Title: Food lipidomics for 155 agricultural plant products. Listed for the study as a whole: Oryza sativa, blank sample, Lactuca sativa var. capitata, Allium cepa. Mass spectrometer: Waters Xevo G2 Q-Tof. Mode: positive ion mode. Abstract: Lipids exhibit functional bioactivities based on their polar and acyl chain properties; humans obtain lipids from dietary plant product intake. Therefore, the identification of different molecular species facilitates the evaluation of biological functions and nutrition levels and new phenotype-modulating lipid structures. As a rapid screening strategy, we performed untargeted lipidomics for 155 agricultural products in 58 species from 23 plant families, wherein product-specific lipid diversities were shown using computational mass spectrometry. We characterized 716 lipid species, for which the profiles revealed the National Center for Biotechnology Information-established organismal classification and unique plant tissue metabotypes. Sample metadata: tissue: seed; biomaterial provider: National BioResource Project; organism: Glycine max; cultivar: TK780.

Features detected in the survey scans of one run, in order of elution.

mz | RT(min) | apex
288.1907 | 0.06 | 1.0e3
241.1430 | 0.06 | 9.0e2
213.1490 | 0.06 | 8.5e2
195.1275 | 0.07 | 9.8e2
269.1419 | 0.07 | 8.5e2
255.1950 | 0.07 | 8.4e2
300.1869 | 0.07 | 8.0e2
228.1974 | 0.07 | 1.4e3
255.1579 | 0.07 | 1.1e3
139.0420 | 0.09 | 9.5e2
245.1357 | 0.09 | 7.4e2
129.1035 | 0.09 | 1.1e3
113.0594 | 0.09 | 7.1e2
169.1262 | 0.09 | 6.8e2
151.1484 | 0.09 | 6.5e2
229.1072 | 0.09 | 5.7e2
239.1278 | 0.10 | 1.3e3
391.2796 | 0.10 | 8.9e2
239.1573 | 0.10 | 8.5e2
237.1484 | 0.10 | 7.2e2
169.1185 | 0.10 | 5.7e2
267.1606 | 0.10 | 9.2e2
269.1316 | 0.10 | 8.3e2
139.0781 | 0.10 | 6.3e2
186.1196 | 0.10 | 5.8e2
244.1545 | 0.10 | 8.5e2
119.0898 | 0.10 | 8.3e2
318.1907 | 0.10 | 8.3e2
170.0887 | 0.10 | 7.9e2
188.9560 | 0.11 | 1.4e3
288.1812 | 0.11 | 1.2e3
171.1515 | 0.11 | 9.3e2
271.1953 | 0.11 | 6.5e2
260.1474 | 0.11 | 1.2e3
244.1499 | 0.11 | 1.0e3
258.1251 | 0.11 | 9.8e2
209.1208 | 0.11 | 7.5e2
255.1560 | 0.12 | 1.4e3
228.1303 | 0.12 | 9.5e2
234.1332 | 0.12 | 5.7e2
